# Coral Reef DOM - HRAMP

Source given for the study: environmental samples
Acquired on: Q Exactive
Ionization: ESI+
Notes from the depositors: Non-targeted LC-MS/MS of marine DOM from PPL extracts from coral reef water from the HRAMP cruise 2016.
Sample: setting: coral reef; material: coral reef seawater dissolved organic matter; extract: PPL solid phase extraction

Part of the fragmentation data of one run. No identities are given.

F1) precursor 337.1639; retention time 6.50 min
93.0700 11
95.0854 11
107.0859 15
109.0652 16
119.0856 11
121.1014 12
133.1011 15
135.0807 11
145.1012 16
147.1168 12
157.1013 19
159.1170 13
161.0959 11
171.1165 19
175.1117 13
185.1321 13
187.1116 12
189.0908 12
189.1276 11
199.1115 13
203.1075 15
213.1273 12
217.1233 15
227.1439 11
231.1379 20
245.1541 24
255.1374 14
255.1740 11
259.1322 14
273.1480 38
291.1585 27
301.1427 26
301.1788 15
319.1535 52
319.1903 17
337.1624 100

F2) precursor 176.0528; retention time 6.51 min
106.9922 2
109.0109 2
120.0808 48
125.0026 2
136.0216 3
148.0213 1
158.0031 1
176.0529 100

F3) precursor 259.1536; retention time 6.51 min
79.0545 10
81.0699 8
83.0856 14
93.0702 9
97.1012 70
107.0856 25
109.1012 6
125.0961 100
135.0804 21
143.0852 4
153.0909 14
157.1012 7
157.1218 6
159.1167 4
171.1011 14
171.1162 4
185.1175 2
185.1319 5
189.1122 42
199.1109 4
199.1486 4
203.1277 43
213.1268 3
259.1531 51

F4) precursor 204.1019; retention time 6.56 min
134.0963 6
146.0599 3
148.1120 12
161.0836 59
162.0913 23
189.0784 100
204.1019 87

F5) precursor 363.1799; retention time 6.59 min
93.0699 10
105.0699 9
107.0854 11
111.0441 8
119.0856 9
131.0856 8
145.1008 13
159.1170 10
171.1163 12
173.0960 10
183.1169 9
187.1115 8
211.1119 8
211.1483 8
215.1070 8
225.1275 11
229.1222 9
239.1433 10
243.1004 8
253.1581 12
257.1535 15
267.1372 10
271.1326 11
271.1687 16
281.1535 12
285.1483 10
299.1269 7
299.1635 26
309.1476 8
317.1383 8
317.1744 24
327.1585 21
345.1322 11
345.1692 28
346.2021 10
363.1787 100

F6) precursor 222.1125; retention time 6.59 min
109.0524 5
119.0491 3
146.0601 4
150.0914 7
161.0836 100
162.0914 79
163.0392 3
178.1226 3
204.1020 20
222.1120 13

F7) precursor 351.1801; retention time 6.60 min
95.0491 14
95.0855 17
107.0856 18
119.0855 15
123.0803 14
131.0856 14
133.1012 19
145.1013 15
157.1011 17
159.1166 19
171.1166 21
173.0962 15
199.1116 14
203.1067 15
213.1273 14
217.1222 18
227.1070 15
227.1431 15
231.1376 15
241.1582 20
245.1539 20
255.1376 16
259.1320 16
259.1690 19
269.1531 18
273.1480 16
287.1635 41
291.1220 14
305.1371 15
305.1737 26
315.1582 33
315.1945 19
333.1323 20
333.1688 56
333.2047 21
351.1780 100

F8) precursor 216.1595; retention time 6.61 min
79.0543 3
81.0700 7
93.0700 8
95.0856 4
97.0650 5
97.1013 7
100.0758 2
107.0853 4
111.1171 4
121.1012 38
131.0853 4
138.1277 12
139.1118 31
149.0962 9
156.1385 10
166.1224 6
167.1062 3
184.1333 100
185.1173 2

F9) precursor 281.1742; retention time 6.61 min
81.0699 22
91.0541 19
93.0701 28
95.0855 18
99.0805 36
105.0700 25
107.0856 26
111.0441 60
117.0699 26
119.0856 34
121.0647 18
121.1010 22
125.0597 16
131.0853 38
133.1011 47
143.0857 16
145.0647 30
145.1011 21
147.1168 22
157.1014 17
159.0803 20
159.1171 38
161.0961 26
163.1116 16
177.0910 100
179.1063 29
185.1326 18
189.0906 22
203.1070 19
203.1434 25
217.1227 18
231.1375 33
249.1491 30
263.1275 28
263.1642 38
281.1727 50

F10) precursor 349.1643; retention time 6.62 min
81.0702 9
93.0699 9
107.0853 10
109.0647 8
119.0854 11
123.0803 9
133.1010 9
145.1014 9
149.0957 10
157.1013 13
159.1168 11
171.1167 10
173.0959 9
175.1121 10
187.1117 11
197.1319 12
199.1477 9
225.1275 9
229.1218 9
239.1434 10
243.1382 14
257.1537 15
267.1376 10
271.1336 12
271.1694 10
275.1638 9
285.1481 25
285.1846 11
289.1437 10
299.1017 12
303.1587 22
313.1425 15
313.1790 17
331.1529 31
331.1904 18
349.1625 100

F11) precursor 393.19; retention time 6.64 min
81.0701 6
95.0856 7
105.0700 7
107.0854 9
109.0649 6
119.0856 8
123.0803 6
133.1010 8
145.1009 6
157.1015 7
161.0957 6
171.1166 7
183.1168 6
199.1110 6
203.1063 6
209.1331 6
213.1270 8
215.1070 6
255.1378 7
257.1531 6
269.1529 10
283.1317 9
283.1691 9
287.1635 6
301.1419 6
311.1626 10
315.1589 6
329.1374 7
329.1746 16
339.1579 6
347.1855 12
357.1696 13
375.1404 12
375.1800 19
375.2186 6
393.1881 100

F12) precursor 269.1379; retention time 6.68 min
81.0700 6
93.0699 10
95.0855 7
97.0648 8
107.0854 9
109.0647 13
111.0806 7
119.0855 6
121.0646 4
121.1011 8
123.0804 4
127.0756 7
131.0856 8
133.1010 7
135.0802 8
135.1165 7
139.0755 8
149.0602 7
149.0960 8
159.1167 4
163.1120 7
167.0702 20
173.0958 4
177.0907 7
191.1067 10
195.1015 6
197.0805 7
205.1226 13
207.1387 6
209.1173 7
223.1323 22
233.1165 15
233.1536 7
251.1278 42
251.1645 6
269.1376 100

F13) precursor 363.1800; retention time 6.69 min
81.0701 22
93.0101 13
105.0698 10
107.0854 12
119.0855 9
123.0799 8
131.0857 10
133.1011 9
136.9599 13
145.1012 9
147.0805 8
149.0234 12
157.1010 10
159.1169 10
171.1167 10
183.1170 8
195.1164 9
197.1326 8
199.1115 8
211.1480 8
213.1272 8
239.1429 8
243.1376 10
253.1586 9
257.1531 8
271.1689 15
281.1534 12
285.1481 12
299.1632 29
303.1580 9
317.1371 9
317.1740 18
327.1593 17
345.1330 13
345.1696 41
363.1783 100

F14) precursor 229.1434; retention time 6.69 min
81.0700 6
83.0857 4
85.0649 2
91.0542 5
93.0699 3
95.0856 6
103.0389 5
109.1012 100
111.0805 4
119.0855 9
137.0961 7
155.1066 14
173.1173 32
229.1433 51

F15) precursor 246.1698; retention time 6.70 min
91.0544 6
95.0854 6
109.1014 33
119.0857 8
136.1123 3
137.0958 10
154.1228 100
172.1335 7
211.1326 2
228.1596 25
229.1449 12
246.1691 44

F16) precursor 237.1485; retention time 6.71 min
81.0701 3
85.0286 2
91.0542 2
93.0700 3
95.0492 3
95.0855 2
99.0439 3
105.0699 3
107.0857 3
109.0649 4
117.0699 2
119.0857 3
121.0650 5
121.1012 3
131.0858 3
133.1012 3
135.0806 5
135.1169 2
137.0597 5
139.0755 3
145.1012 2
149.0961 2
151.0754 2
153.0911 3
159.1171 24
161.0964 3
163.0757 8
163.1121 3
173.1327 4
177.0911 2
177.1275 7
181.0861 14
191.1427 3
201.1276 2
219.1382 12
237.1487 100

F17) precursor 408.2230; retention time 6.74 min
83.0493 5
101.0598 13
111.0441 34
129.0547 26
147.0652 9
155.0704 27
173.0810 100
183.1018 7
187.0966 20
201.1121 29
227.1276 5
245.1384 17
373.1863 79

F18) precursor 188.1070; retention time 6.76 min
145.0887 21
173.0837 100
188.1071 55

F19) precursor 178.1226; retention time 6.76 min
91.0543 5
95.0491 2
100.0758 2
105.0336 77
119.0492 15
178.1228 100

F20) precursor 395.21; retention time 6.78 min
107.0859 3
119.0856 2
131.0856 2
161.0965 2
243.1385 2
271.1327 2
285.1479 2
303.1564 24
331.1536 4
331.1914 2
335.1830 100
359.1493 2
359.1865 2
377.1558 3
395.2071 12

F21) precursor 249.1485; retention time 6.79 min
79.0545 21
81.0338 31
81.0700 16
91.0544 26
93.0701 30
105.0700 35
107.0857 42
109.0285 37
109.1011 13
117.0700 29
119.0857 27
121.0647 19
121.1012 17
123.0437 13
125.0962 80
131.0859 18
133.1012 31
135.0804 44
143.0855 20
145.0651 28
145.1009 17
147.1169 12
157.1012 12
159.1169 13
161.0963 77
161.1324 14
163.0756 91
171.1167 15
175.0757 13
185.1327 15
189.0906 13
189.1284 20
203.1434 14
213.1276 15
231.1382 33
249.1470 100

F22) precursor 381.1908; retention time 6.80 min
81.0702 21
83.0493 21
95.0855 23
107.0858 32
119.0857 32
123.0805 24
133.1012 32
145.1011 21
157.1015 20
159.1172 19
165.0913 20
171.1169 25
173.1329 21
175.1120 23
187.1120 32
197.1321 19
215.1067 19
215.1431 25
225.1098 23
239.1438 24
243.1375 20
257.1533 28
271.1327 28
271.1682 21
285.1487 30
299.1639 36
303.1585 28
317.1388 25
317.1746 51
335.1850 29
345.1704 51
346.1711 20
363.1435 23
363.1803 55
364.1831 28
381.1863 100

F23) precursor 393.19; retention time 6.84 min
79.0546 74
81.0700 28
83.0494 30
91.0544 100
93.0701 85
95.0493 24
95.0855 25
105.0700 46
107.0855 39
109.0647 24
117.0698 38
119.0856 58
131.0854 96
133.1009 33
135.0803 28
145.1013 34
157.1025 40
161.0963 28
173.0962 26
183.1167 24
187.1114 24
199.1114 29
201.0915 24
217.1227 26
227.1431 28
241.1586 25
255.1380 25
283.1689 28
287.1631 24
311.1633 33
315.1578 26
329.1750 58
347.1851 27
357.1703 52
375.1407 32
375.1790 66

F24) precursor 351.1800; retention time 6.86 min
95.0855 15
105.0700 16
107.0856 18
119.0856 19
121.0286 18
121.1015 28
123.0807 20
133.1011 16
135.0803 15
145.1013 16
157.1015 20
159.1171 19
161.0965 15
173.0960 15
185.0961 15
185.1328 18
189.1271 15
199.1114 16
201.1277 15
213.1279 15
217.1226 19
227.1427 20
245.1175 15
245.1538 20
259.1690 17
269.1535 17
273.1485 19
277.1429 15
287.1636 37
305.1745 28
315.1584 41
315.1954 23
319.1535 15
333.1693 48
333.2059 15
351.1778 100

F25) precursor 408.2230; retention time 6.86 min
83.0493 4
101.0598 12
111.0442 28
129.0546 12
144.0444 2
147.0655 2
169.0862 7
187.0966 100
227.1273 3
245.1384 19
373.1867 27

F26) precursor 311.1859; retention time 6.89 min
100.0758 23
117.1025 4
145.0397 10
187.1128 2
218.1293 5
238.0977 100
247.1324 2
311.1847 29

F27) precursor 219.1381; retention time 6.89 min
121.0648 5
131.0855 2
135.0440 3
135.0804 3
149.0598 4
149.0961 4
163.0756 16
164.0834 24
177.0912 100
191.1067 7
219.1383 57

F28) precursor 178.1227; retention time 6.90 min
86.0604 2
91.0543 13
94.0655 2
119.0493 48
178.1228 100

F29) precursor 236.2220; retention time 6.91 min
88.0218 14
115.1120 3
117.0544 6
122.0366 3
162.0639 2
163.0753 19
177.0548 11
178.0990 100
179.0701 7
180.0744 16
191.1281 2
191.1440 3
191.1643 4
194.1176 4
204.0724 2
218.1279 2

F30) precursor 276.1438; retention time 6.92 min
83.0493 2
87.0442 21
155.0704 100
168.9906 4
173.0808 20
184.9858 2
241.1074 12
259.1174 48
276.1405 10

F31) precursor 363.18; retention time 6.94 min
91.0543 7
93.0699 8
95.0856 7
105.0696 7
107.0855 10
119.0858 11
121.1010 9
133.1009 7
135.0804 9
145.1011 8
149.0234 9
149.0962 8
157.1012 8
159.1173 8
171.1169 11
183.1172 8
187.1121 7
197.1320 8
201.1276 7
215.1069 8
215.1433 7
217.1223 8
239.1430 10
257.1552 12
267.1381 8
271.1692 15
281.1542 12
285.1476 13
299.1639 20
303.1583 9
317.1742 17
318.1213 7
327.1586 19
345.1696 30
345.2076 8
363.1785 100

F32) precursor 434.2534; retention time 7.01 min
98.0965 100
193.0857 6
287.1284 5
416.2468 14
434.2558 58

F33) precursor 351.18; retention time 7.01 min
93.0699 8
105.0699 9
107.0856 9
119.0854 11
121.1013 8
123.0805 9
131.0858 9
133.1011 10
143.0856 9
145.1013 9
151.0756 8
157.1011 12
159.1174 14
161.0963 11
171.1168 9
173.1329 13
199.1123 8
199.1478 10
203.1068 8
205.1224 8
231.1018 9
231.1384 10
245.1533 10
259.1332 10
259.1693 14
269.1527 15
273.1495 15
287.1284 10
287.1636 27
305.1733 15
315.1585 21
315.1956 9
319.1523 14
333.1689 32
333.2061 12
351.1779 100

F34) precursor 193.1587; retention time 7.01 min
79.0545 2
81.0701 5
91.0542 3
93.0700 16
95.0856 6
105.0700 7
107.0856 22
109.1011 2
119.0857 17
121.1014 2
123.0806 2
123.1169 4
133.1013 33
135.1169 100
137.0963 5
147.1169 5
175.1483 43
193.1587 19

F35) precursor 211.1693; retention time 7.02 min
79.0544 3
81.0701 10
83.0857 8
85.0650 2
91.0542 3
93.0700 15
95.0856 20
97.0648 6
99.0442 80
99.0804 3
101.0598 2
105.0700 8
107.0856 22
109.0650 2
109.1013 6
111.0804 3
115.0756 2
119.0856 27
121.1013 4
123.0804 8
123.1169 9
125.0962 2
133.1013 46
135.1169 100
137.0961 5
141.0910 23
147.1169 5
151.1122 4
153.1274 7
155.1067 2
170.1539 5
175.1483 65
179.1068 2
193.1233 3
193.1588 12
211.1692 9

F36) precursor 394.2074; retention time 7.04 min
83.0493 3
111.0442 10
115.0755 2
143.0704 3
155.0704 41
173.0811 10
187.0967 100
199.0965 2
217.1074 57
345.1556 3
359.1709 14

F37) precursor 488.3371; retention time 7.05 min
79.0544 4
81.0700 2
91.0542 5
93.0701 18
95.0857 2
105.0701 16
107.0856 25
109.1012 2
114.0915 26
119.0856 33
121.1013 100
123.0808 2
131.0855 2
133.1012 15
135.0804 2
135.1169 35
145.1013 2
159.1172 2
161.1327 29
179.1431 2
228.1593 3
264.1950 8
308.1845 5
310.2018 13
444.3133 6
447.3466 3
488.3377 93

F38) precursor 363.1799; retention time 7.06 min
81.0701 9
83.0493 7
93.0700 9
95.0855 7
105.0699 8
107.0856 9
109.0648 9
119.0855 8
135.0805 8
145.1009 11
149.0233 11
157.1017 12
159.1169 9
161.0965 7
171.1169 10
173.0960 8
201.1270 7
213.1271 8
243.1377 10
253.1595 5
257.1544 12
271.1689 13
281.1537 9
285.1488 10
299.1303 6
299.1640 32
299.1974 6
301.1796 9
303.1578 8
307.2169 12
317.1743 16
327.1585 21
327.1948 8
345.1693 36
345.2081 15
363.1786 100

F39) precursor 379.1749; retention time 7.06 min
81.0704 12
93.0700 13
95.0491 12
95.0856 17
107.0855 20
109.0651 15
119.0855 16
123.0804 13
133.1012 16
145.1012 16
157.1015 19
159.1171 15
171.1168 17
173.0963 14
203.1062 12
245.1172 13
255.1387 23
269.1532 19
271.1686 18
273.1481 14
283.1326 13
287.1632 15
297.1481 17
301.1430 14
301.1789 14
315.1582 25
315.1960 14
317.1742 14
319.1546 12
333.1703 23
343.1535 18
343.1915 14
347.1475 21
361.1636 39
361.2012 21
379.1723 100

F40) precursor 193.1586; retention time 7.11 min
81.0701 6
91.0544 4
93.0700 19
95.0856 6
105.0700 7
107.0856 24
109.0649 3
109.1014 3
119.0856 19
121.1013 3
123.0805 3
123.1169 5
133.1013 35
135.1169 100
137.0963 5
147.1170 6
175.1483 46
193.1586 21
